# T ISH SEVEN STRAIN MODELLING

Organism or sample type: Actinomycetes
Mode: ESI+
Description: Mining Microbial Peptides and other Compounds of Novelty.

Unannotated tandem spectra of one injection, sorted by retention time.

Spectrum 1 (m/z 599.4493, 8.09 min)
597.401 <13%>  599.451 <100%>

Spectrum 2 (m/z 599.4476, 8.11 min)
173.131 <2%>  597.399 <41%>  599.451 <100%>

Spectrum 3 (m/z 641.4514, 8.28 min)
109.103 <1%>  156.083 <2%>  173.107 <1%>
215.110 <1%>  227.126 <1%>  309.278 <1%>
338.319 <1%>  639.443 <17%>  641.459 <100%>

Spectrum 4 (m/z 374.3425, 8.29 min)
103.051 <4%>  105.068 <100%>  106.073 <8%>
122.097 <20%>  270.275 <6%>  311.291 <52%>
312.295 <11%>  374.338 <40%>

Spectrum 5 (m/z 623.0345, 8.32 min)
269.941 <8%>  289.942 <9%>  331.954 <12%>
351.960 <11%>  393.968 <21%>  413.977 <18%>
415.969 <13%>  455.985 <19%>  475.995 <26%>
477.988 <39%>  540.005 <100%>  541.008 <13%>
558.018 <37%>  623.031 <83%>

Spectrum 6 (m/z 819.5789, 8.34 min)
133.094 <2%>  173.131 <1%>  185.109 <1%>
203.177 <1%>  251.126 <1%>  283.268 <2%>
309.277 <2%>  311.294 <5%>  312.297 <5%>
451.371 <1%>  655.432 <3%>  656.447 <1%>
817.611 <1%>  819.578 <100%>

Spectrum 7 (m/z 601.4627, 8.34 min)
119.085 <5%>  145.098 <3%>  159.115 <3%>
174.091 <3%>  213.163 <2%>  598.440 <5%>
599.449 <45%>  601.464 <100%>

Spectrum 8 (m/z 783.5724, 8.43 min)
147.119 <11%>  204.128 <8%>  283.263 <14%>
309.278 <80%>  310.277 <19%>  311.289 <33%>
351.321 <10%>  393.296 <100%>  394.301 <26%>
413.266 <70%>  414.268 <23%>  507.216 <9%>
751.468 <12%>  781.476 <33%>

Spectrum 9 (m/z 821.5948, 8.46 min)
128.094 <26%>  231.163 <26%>  255.148 <28%>
309.228 <38%>  309.314 <63%>  310.255 <34%>
311.258 <40%>  311.293 <43%>  311.340 <34%>
393.213 <24%>  819.449 <67%>  819.499 <100%>
819.595 <70%>  819.669 <99%>

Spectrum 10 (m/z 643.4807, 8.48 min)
133.079 <2%>  147.122 <2%>  159.120 <2%>
161.115 <1%>  231.105 <2%>  283.288 <2%>
311.297 <3%>  312.296 <2%>  312.324 <1%>
422.295 <1%>  640.505 <2%>  641.478 <5%>
641.549 <3%>  643.480 <100%>

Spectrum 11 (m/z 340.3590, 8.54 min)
102.093 <5%>  116.112 <4%>  142.128 <4%>
270.281 <10%>  284.299 <100%>  285.298 <21%>
338.351 <9%>  340.362 <99%>

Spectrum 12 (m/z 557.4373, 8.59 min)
133.100 <1%>  149.132 <1%>  555.419 <20%>
557.436 <100%>

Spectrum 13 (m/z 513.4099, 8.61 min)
107.086 <3%>  119.089 <3%>  135.124 <2%>
149.135 <3%>  169.083 <4%>  170.074 <3%>
173.139 <2%>  175.147 <3%>  192.181 <2%>
255.166 <3%>  283.263 <3%>  359.262 <2%>
511.396 <30%>  513.413 <100%>

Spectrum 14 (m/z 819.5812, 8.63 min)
121.095 <2%>  132.099 <3%>  133.105 <2%>
227.157 <2%>  229.139 <2%>  309.275 <5%>
311.298 <2%>  339.325 <3%>  340.327 <4%>
341.341 <2%>  365.338 <5%>  381.334 <2%>
817.562 <16%>  819.572 <100%>

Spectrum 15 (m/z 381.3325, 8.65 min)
107.086 <8%>  110.066 <8%>  112.075 <8%>
121.106 <7%>  149.108 <8%>  157.112 <7%>
201.166 <7%>  205.189 <10%>  211.039 <7%>
217.199 <7%>  279.215 <13%>  366.375 <7%>
379.335 <8%>  381.334 <100%>

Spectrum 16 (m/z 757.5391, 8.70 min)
339.331 <1%>  365.340 <2%>  366.343 <3%>
367.340 <2%>  753.497 <1%>  754.456 <1%>
755.518 <2%>  757.536 <100%>

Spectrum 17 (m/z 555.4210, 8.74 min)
105.069 <1%>  133.062 <1%>  145.097 <1%>
151.106 <1%>  157.100 <1%>  159.114 <1%>
169.099 <1%>  177.169 <1%>  215.179 <1%>
280.265 <1%>  522.401 <1%>  552.387 <1%>
553.388 <2%>  555.421 <100%>

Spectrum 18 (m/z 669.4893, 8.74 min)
159.112 <1%>  257.222 <1%>  283.268 <1%>
309.278 <1%>  343.313 <1%>  359.031 <1%>
367.343 <1%>  425.387 <1%>  622.027 <2%>
632.554 <1%>  666.461 <2%>  666.501 <1%>
667.456 <3%>  669.484 <100%>

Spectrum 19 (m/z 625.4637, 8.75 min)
393.967 <3%>  477.984 <5%>  540.000 <12%>
541.003 <4%>  558.012 <5%>  622.025 <74%>
623.027 <26%>  625.459 <100%>

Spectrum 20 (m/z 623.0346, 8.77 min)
289.943 <8%>  331.951 <10%>  351.959 <10%>
353.955 <7%>  393.967 <28%>  413.976 <16%>
415.970 <15%>  455.982 <19%>  475.991 <24%>
477.986 <38%>  540.002 <100%>  541.008 <11%>
558.012 <32%>  623.029 <99%>

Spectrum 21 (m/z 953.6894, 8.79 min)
180.105 <1%>  199.091 <1%>  283.263 <2%>
309.277 <14%>  310.282 <5%>  311.286 <1%>
323.256 <14%>  324.260 <3%>  325.267 <1%>
367.284 <1%>  949.641 <2%>  950.662 <2%>
951.659 <2%>  953.689 <100%>

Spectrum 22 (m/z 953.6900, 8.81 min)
145.102 <2%>  147.118 <2%>  283.262 <3%>
309.281 <17%>  310.283 <8%>  323.257 <12%>
324.260 <4%>  325.260 <1%>  488.220 <1%>
528.297 <1%>  700.482 <2%>  949.661 <2%>
951.655 <5%>  953.690 <100%>

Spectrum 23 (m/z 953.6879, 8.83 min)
117.090 <3%>  157.104 <3%>  191.186 <3%>
197.129 <2%>  283.263 <6%>  309.277 <15%>
310.287 <8%>  323.261 <13%>  324.259 <7%>
325.261 <4%>  393.204 <2%>  950.763 <3%>
951.673 <16%>  953.691 <100%>

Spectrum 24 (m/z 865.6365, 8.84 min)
135.115 <3%>  154.086 <2%>  213.148 <3%>
283.265 <2%>  309.278 <15%>  310.286 <4%>
311.292 <4%>  323.258 <12%>  324.260 <4%>
861.590 <2%>  861.620 <3%>  862.608 <5%>
863.613 <5%>  865.637 <100%>

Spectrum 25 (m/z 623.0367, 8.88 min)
289.943 <8%>  329.954 <7%>  331.954 <9%>
351.959 <14%>  393.971 <26%>  413.982 <15%>
415.974 <17%>  455.987 <21%>  457.980 <7%>
475.989 <29%>  477.987 <45%>  540.006 <100%>
541.012 <12%>  558.012 <33%>

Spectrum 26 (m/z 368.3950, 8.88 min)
100.069 <8%>  102.091 <8%>  110.102 <8%>
114.091 <7%>  115.096 <10%>  147.113 <6%>
158.152 <6%>  159.120 <12%>  178.129 <7%>
199.158 <6%>  254.246 <7%>  298.306 <100%>
299.315 <15%>  366.375 <14%>

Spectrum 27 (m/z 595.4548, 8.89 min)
173.132 <3%>  177.114 <3%>  182.048 <2%>
189.160 <3%>  223.059 <3%>  255.148 <5%>
299.064 <2%>  310.314 <4%>  311.293 <3%>
313.192 <8%>  355.076 <2%>  469.378 <4%>
593.439 <7%>  595.446 <100%>

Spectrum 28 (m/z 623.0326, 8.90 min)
289.943 <10%>  331.955 <11%>  351.962 <8%>
393.971 <21%>  413.978 <16%>  415.972 <16%>
455.987 <22%>  457.983 <7%>  475.994 <23%>
477.989 <37%>  540.006 <98%>  541.007 <12%>
558.015 <30%>  623.033 <100%>

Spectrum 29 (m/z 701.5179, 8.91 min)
107.084 <2%>  135.116 <2%>  147.114 <1%>
151.109 <1%>  161.134 <1%>  229.195 <1%>
241.088 <2%>  323.257 <2%>  354.348 <1%>
355.344 <2%>  698.492 <3%>  699.430 <3%>
699.502 <29%>  701.516 <100%>

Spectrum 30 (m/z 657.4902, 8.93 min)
107.084 <4%>  116.068 <4%>  117.072 <2%>
132.096 <4%>  136.065 <3%>  174.133 <3%>
183.105 <3%>  223.063 <2%>  230.139 <2%>
311.306 <2%>  411.365 <5%>  454.334 <2%>
655.473 <49%>  657.488 <100%>

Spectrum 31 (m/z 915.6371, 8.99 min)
171.137 <9%>  172.142 <5%>  197.066 <2%>
279.231 <2%>  283.261 <2%>  309.278 <12%>
310.281 <6%>  311.287 <3%>  323.258 <6%>
324.265 <2%>  912.627 <1%>  913.593 <2%>
913.650 <2%>  915.636 <100%>

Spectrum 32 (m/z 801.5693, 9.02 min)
167.049 <3%>  171.138 <5%>  223.065 <3%>
283.261 <12%>  284.265 <4%>  299.067 <3%>
300.056 <3%>  309.280 <3%>  355.072 <7%>
359.031 <3%>  563.409 <4%>  798.585 <3%>
799.562 <4%>  801.570 <100%>

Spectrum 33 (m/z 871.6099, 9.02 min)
121.102 <1%>  171.137 <7%>  172.141 <2%>
283.263 <1%>  309.280 <11%>  310.280 <9%>
311.287 <1%>  323.257 <2%>  703.466 <1%>
867.629 <1%>  868.587 <1%>  868.637 <1%>
869.598 <2%>  871.609 <100%>

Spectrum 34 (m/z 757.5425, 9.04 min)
149.130 <1%>  159.114 <1%>  163.039 <1%>
171.131 <2%>  203.177 <1%>  283.261 <6%>
284.265 <3%>  309.282 <2%>  355.068 <1%>
659.520 <1%>  719.463 <3%>  754.539 <1%>
755.547 <2%>  757.540 <100%>

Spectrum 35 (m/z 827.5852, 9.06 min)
95.085 <1%>  107.086 <1%>  132.099 <1%>
171.138 <6%>  172.141 <2%>  213.160 <1%>
309.279 <4%>  310.283 <4%>  311.286 <2%>
323.258 <1%>  367.360 <2%>  368.363 <1%>
823.638 <1%>  827.585 <100%>

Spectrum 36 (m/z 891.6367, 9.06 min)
269.185 <1%>  309.282 <2%>  323.255 <1%>
367.355 <4%>  368.360 <7%>  369.369 <2%>
888.612 <1%>  888.700 <1%>  889.473 <1%>
889.620 <1%>  891.636 <100%>

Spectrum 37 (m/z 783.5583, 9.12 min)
133.084 <6%>  262.253 <9%>  367.356 <100%>
368.362 <31%>  393.374 <10%>  783.560 <27%>

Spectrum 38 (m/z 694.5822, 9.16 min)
133.087 <6%>  135.117 <5%>  149.130 <5%>
171.138 <5%>  172.141 <7%>  225.091 <7%>
309.278 <11%>  310.285 <5%>  367.357 <100%>
368.361 <24%>  369.363 <5%>  393.372 <33%>
394.376 <11%>  694.584 <9%>

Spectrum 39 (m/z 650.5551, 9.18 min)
133.093 <12%>  135.119 <9%>  143.106 <7%>
145.078 <5%>  145.099 <5%>  147.115 <6%>
309.271 <15%>  311.294 <9%>  323.266 <7%>
367.356 <100%>  368.362 <33%>  393.373 <37%>
394.380 <15%>  648.494 <6%>

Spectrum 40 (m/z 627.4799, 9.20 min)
120.046 <2%>  123.114 <3%>  136.121 <3%>
188.085 <4%>  201.166 <3%>  282.279 <3%>
309.291 <5%>  321.280 <7%>  560.007 <4%>
591.427 <3%>  624.037 <7%>  625.041 <4%>
625.469 <40%>  627.482 <100%>

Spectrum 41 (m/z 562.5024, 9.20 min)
107.088 <23%>  123.115 <23%>  147.115 <21%>
169.083 <19%>  187.146 <17%>  218.094 <16%>
262.253 <19%>  263.254 <17%>  319.208 <21%>
367.355 <100%>  368.359 <24%>  393.372 <25%>
528.389 <22%>  559.404 <17%>

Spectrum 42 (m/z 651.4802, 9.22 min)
97.100 <1%>  119.081 <1%>  130.062 <1%>
149.133 <1%>  172.142 <1%>  175.147 <1%>
264.264 <1%>  277.211 <1%>  309.279 <2%>
310.281 <2%>  509.373 <1%>  648.487 <1%>
649.499 <1%>  651.479 <100%>

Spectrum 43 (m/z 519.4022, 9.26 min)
161.129 <1%>  169.100 <2%>  175.149 <1%>
187.146 <1%>  203.181 <1%>  237.146 <27%>
238.150 <2%>  238.255 <2%>  247.085 <4%>
248.091 <1%>  250.253 <2%>  477.355 <3%>
478.360 <2%>  519.401 <100%>

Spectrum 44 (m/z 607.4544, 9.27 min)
105.073 <3%>  145.100 <3%>  151.119 <2%>
161.133 <3%>  163.147 <2%>  171.142 <3%>
189.163 <2%>  205.100 <2%>  247.239 <3%>
265.252 <3%>  339.292 <3%>  605.396 <3%>
605.469 <4%>  607.455 <100%>

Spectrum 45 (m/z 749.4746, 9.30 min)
185.154 <38%>  186.153 <8%>  267.069 <11%>
309.283 <13%>  339.117 <11%>  495.329 <11%>
505.401 <8%>  676.449 <8%>  719.469 <8%>
745.496 <8%>  746.583 <10%>  747.453 <12%>
747.539 <16%>  749.474 <100%>

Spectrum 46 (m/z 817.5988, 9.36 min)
137.135 <8%>  139.051 <5%>  149.130 <10%>
211.175 <6%>  306.151 <5%>  311.292 <12%>
344.984 <6%>  381.360 <6%>  382.384 <5%>
589.481 <6%>  731.474 <4%>  749.467 <5%>
815.576 <13%>  817.601 <100%>

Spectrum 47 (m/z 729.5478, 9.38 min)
95.084 <1%>  135.113 <1%>  163.036 <1%>
163.149 <1%>  187.077 <1%>  201.168 <1%>
203.070 <1%>  311.294 <1%>  381.370 <1%>
382.380 <3%>  383.376 <1%>  589.495 <1%>
727.515 <1%>  729.547 <100%>

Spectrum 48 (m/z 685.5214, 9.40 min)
99.077 <1%>  121.100 <1%>  135.115 <1%>
174.132 <1%>  201.055 <1%>  225.104 <1%>
309.271 <1%>  311.290 <1%>  382.377 <1%>
383.380 <1%>  585.485 <1%>  589.482 <1%>
683.535 <1%>  685.522 <100%>

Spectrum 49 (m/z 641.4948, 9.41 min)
95.085 <1%>  132.097 <1%>  199.074 <1%>
213.162 <1%>  225.093 <1%>  297.281 <1%>
305.248 <1%>  309.327 <1%>  310.307 <1%>
311.311 <1%>  383.380 <1%>  638.500 <1%>
639.477 <14%>  641.494 <100%>

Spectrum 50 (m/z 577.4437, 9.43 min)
96.085 <1%>  139.045 <1%>  237.134 <2%>
253.141 <2%>  273.161 <1%>  294.117 <1%>
295.187 <17%>  296.190 <5%>  310.306 <1%>
381.369 <4%>  535.391 <4%>  575.427 <2%>
575.472 <3%>  577.443 <100%>

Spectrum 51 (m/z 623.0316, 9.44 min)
289.940 <11%>  331.955 <12%>  351.960 <10%>
393.973 <28%>  413.977 <15%>  415.974 <21%>
455.987 <20%>  475.995 <23%>  477.990 <44%>
540.006 <100%>  541.011 <15%>  558.015 <32%>
621.453 <9%>  623.031 <97%>

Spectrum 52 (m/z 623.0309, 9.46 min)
289.944 <12%>  331.952 <13%>  393.970 <27%>
413.975 <17%>  415.974 <18%>  455.987 <17%>
457.983 <10%>  475.995 <29%>  477.992 <44%>
540.005 <100%>  558.018 <40%>  620.446 <10%>
621.465 <20%>  623.031 <95%>

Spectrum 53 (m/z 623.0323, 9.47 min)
331.954 <11%>  351.963 <8%>  393.973 <24%>
411.979 <8%>  413.976 <14%>  415.970 <16%>
455.989 <19%>  475.994 <21%>  477.990 <40%>
540.007 <100%>  541.015 <11%>  558.017 <32%>
621.460 <10%>  623.032 <95%>

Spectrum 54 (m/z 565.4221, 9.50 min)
187.148 <5%>  223.126 <4%>  224.105 <5%>
240.196 <4%>  281.307 <4%>  282.277 <13%>
324.137 <15%>  353.161 <4%>  490.482 <4%>
527.382 <4%>  562.464 <5%>  563.384 <6%>
563.437 <6%>  565.420 <100%>

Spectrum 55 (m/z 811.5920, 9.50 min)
107.083 <8%>  132.101 <12%>  171.117 <9%>
199.165 <12%>  200.172 <13%>  241.083 <7%>
310.290 <13%>  311.290 <7%>  323.261 <9%>
728.488 <7%>  807.608 <7%>  808.527 <8%>
809.601 <12%>  811.586 <100%>

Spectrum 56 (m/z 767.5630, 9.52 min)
123.116 <1%>  135.113 <1%>  199.167 <3%>
200.174 <2%>  262.251 <3%>  309.275 <1%>
310.289 <2%>  311.292 <1%>  731.459 <1%>
735.477 <1%>  764.493 <1%>  765.510 <5%>
765.611 <2%>  767.564 <100%>

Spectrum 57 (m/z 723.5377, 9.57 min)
121.099 <4%>  166.090 <3%>  213.117 <4%>
256.097 <3%>  265.086 <4%>  309.281 <3%>
310.276 <3%>  591.464 <4%>  687.475 <3%>
688.480 <4%>  720.476 <9%>  720.555 <5%>
721.479 <9%>  723.538 <100%>

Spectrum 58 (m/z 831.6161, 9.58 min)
135.116 <1%>  227.202 <1%>  283.259 <1%>
307.270 <1%>  309.280 <1%>  395.390 <4%>
396.389 <5%>  397.394 <1%>  828.632 <2%>
829.564 <1%>  829.630 <1%>  831.616 <100%>

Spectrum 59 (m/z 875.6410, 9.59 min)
95.082 <1%>  133.106 <1%>  173.132 <1%>
223.152 <1%>  283.252 <1%>  323.252 <1%>
374.011 <1%>  395.389 <5%>  396.391 <6%>
397.391 <2%>  587.509 <2%>  733.486 <1%>
803.556 <1%>  875.642 <100%>

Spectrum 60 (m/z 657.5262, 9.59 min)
137.135 <2%>  145.104 <5%>  185.130 <2%>
209.092 <3%>  250.107 <2%>  311.289 <2%>
315.172 <3%>  323.294 <3%>  591.476 <19%>
592.477 <2%>  653.496 <3%>  654.498 <21%>
655.501 <19%>  657.525 <100%>
